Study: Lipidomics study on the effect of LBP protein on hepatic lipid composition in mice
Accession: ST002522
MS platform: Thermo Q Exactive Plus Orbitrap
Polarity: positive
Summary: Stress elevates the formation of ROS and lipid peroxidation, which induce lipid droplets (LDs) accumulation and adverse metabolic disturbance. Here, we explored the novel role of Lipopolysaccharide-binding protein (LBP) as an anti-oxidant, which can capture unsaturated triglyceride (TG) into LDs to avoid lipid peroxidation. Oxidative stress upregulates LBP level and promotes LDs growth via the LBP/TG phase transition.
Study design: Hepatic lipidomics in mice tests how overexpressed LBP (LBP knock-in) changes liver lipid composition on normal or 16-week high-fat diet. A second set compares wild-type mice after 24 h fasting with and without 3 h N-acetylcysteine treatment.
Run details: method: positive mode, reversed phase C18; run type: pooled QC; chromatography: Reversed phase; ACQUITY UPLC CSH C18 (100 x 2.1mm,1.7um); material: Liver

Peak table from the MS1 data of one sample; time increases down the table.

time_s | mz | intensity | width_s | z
702 | 874.6733 | 7.6e5 | 5 | 1
702 | 733.5213 | 7.0e5 | 6 | 1
702 | 606.5573 | 6.1e5 | 3 | -
702 | 1514.1184 | 5.4e5 | 5 | -
702 | 844.5852 | 4.9e5 | 6 | -
703 | 665.5150 | 1.0e7 | 8 | 1
703 | 660.5597 | 7.0e6 | 9 | 1
703 | 1147.3332 | 2.9e6 | 6 | 1
703 | 1146.3324 | 2.5e6 | 6 | -
703 | 1542.1535 | 9.3e5 | 5 | 1
703 | 1564.1354 | 5.5e5 | 5 | 1
703 | 764.6433 | 4.0e5 | 8 | 1
703 | 679.5303 | 3.4e5 | 4 | -
704 | 818.5703 | 7.4e6 | 8 | 1
704 | 804.6364 | 4.7e6 | 6 | 1
704 | 848.6572 | 4.0e6 | 6 | 1
704 | 618.5855 | 2.4e6 | 8 | 1
704 | 681.4890 | 1.7e6 | 6 | 1
704 | 966.3210 | 1.6e6 | 5 | 1
704 | 840.5524 | 1.6e6 | 6 | 1
704 | 782.6547 | 1.4e6 | 6 | -
704 | 787.6699 | 1.3e6 | 9 | 1
704 | 780.5932 | 1.0e6 | 8 | 1
704 | 600.5747 | 8.1e5 | 8 | 1
704 | 870.6384 | 7.3e5 | 6 | 1
704 | 766.5789 | 6.8e5 | 6 | 1
704 | 655.5700 | 4.6e5 | 5 | -
704 | 1592.1688 | 3.8e5 | 5 | -
704 | 834.5441 | 3.8e5 | 5 | -
706 | 756.6381 | 4.0e6 | 7 | 1
706 | 714.6061 | 3.3e6 | 6 | 1
706 | 707.5046 | 3.2e6 | 6 | 1
706 | 614.5517 | 3.1e6 | 7 | 1
706 | 592.5694 | 2.9e6 | 7 | 1
706 | 640.5675 | 2.3e6 | 8 | -
706 | 824.6571 | 1.7e6 | 7 | 1
706 | 574.5582 | 1.4e6 | 5 | 1
706 | 738.6291 | 1.1e6 | 7 | 1
707 | 778.6204 | 1.1e7 | 7 | 1
707 | 783.6377 | 5.5e5 | 5 | -
708 | 761.6562 | 2.0e6 | 8 | 1
708 | 818.6445 | 7.6e5 | 8 | -
708 | 775.9410 | 6.8e5 | 7 | 2
710 | 1484.9268 | 4.5e6 | 7 | 1
710 | 1506.9086 | 3.5e6 | 8 | 1
710 | 776.6204 | 3.3e6 | 7 | 1
710 | 864.6504 | 1.7e6 | 7 | 1
710 | 1501.9536 | 1.2e6 | 7 | 1
710 | 876.8057 | 9.0e5 | 7 | -
710 | 1260.0378 | 6.5e5 | 7 | -
710 | 874.7895 | 5.1e5 | 7 | -
710 | 746.6098 | 5.1e5 | 7 | 1
711 | 830.6526 | 1.6e6 | 7 | 1
711 | 808.6704 | 7.7e5 | 7 | 1
711 | 1286.0529 | 6.4e5 | 5 | 1
711 | 794.6450 | 4.3e5 | 7 | -
711 | 886.6341 | 3.5e5 | 7 | -
712 | 821.6547 | 9.1e6 | 8 | 1
712 | 831.6987 | 4.8e6 | 8 | 1
712 | 853.6829 | 1.2e6 | 7 | 1
712 | 666.5835 | 1.2e6 | 7 | 1
712 | 644.6015 | 8.8e5 | 7 | 1
712 | 830.6094 | 6.6e5 | 7 | -
712 | 626.5910 | 3.4e5 | 12 | -
714 | 683.5052 | 5.9e6 | 7 | 1
714 | 862.6339 | 3.4e6 | 7 | 1
714 | 690.6074 | 3.2e6 | 7 | 1
714 | 653.5156 | 1.9e6 | 7 | 1
714 | 645.5482 | 1.7e6 | 7 | 1
714 | 648.5601 | 1.3e6 | 7 | 1
714 | 813.6877 | 9.7e5 | 7 | 1
714 | 772.6238 | 6.1e5 | 7 | -
714 | 363.2909 | 5.6e5 | 9 | -
714 | 735.5191 | 5.1e5 | 7 | -
714 | 1312.0701 | 4.7e5 | 9 | -
715 | 805.6830 | 4.6e6 | 6 | 1
715 | 603.4995 | 3.3e6 | 6 | 1
715 | 824.6174 | 2.6e6 | 8 | 1
715 | 598.5439 | 6.6e5 | 6 | 1
715 | 782.6535 | 4.9e5 | 8 | 1
715 | 844.6217 | 4.9e5 | 5 | 1
715 | 704.5869 | 4.7e5 | 5 | 1
716 | 772.5893 | 1.0e7 | 8 | 1
716 | 804.5937 | 5.7e6 | 8 | 1
716 | 866.6679 | 2.8e6 | 8 | 1
716 | 794.5714 | 2.6e6 | 8 | 1
716 | 827.6661 | 2.0e6 | 6 | -
716 | 826.5756 | 1.5e6 | 8 | 1
716 | 888.6498 | 7.9e5 | 6 | 1
716 | 619.4739 | 4.6e5 | 5 | -
716 | 1265.8513 | 4.3e5 | 5 | 1
716 | 848.5593 | 3.3e5 | 6 | 1
718 | 802.5764 | 3.0e6 | 7 | 1
718 | 649.5207 | 1.4e6 | 6 | 1
718 | 644.5657 | 9.0e5 | 6 | -
718 | 824.5586 | 8.7e5 | 7 | 1
718 | 627.5391 | 7.9e5 | 11 | 1
718 | 852.6512 | 7.4e5 | 6 | -
718 | 816.5531 | 6.2e5 | 8 | 1
719 | 748.6258 | 7.1e6 | 7 | 1
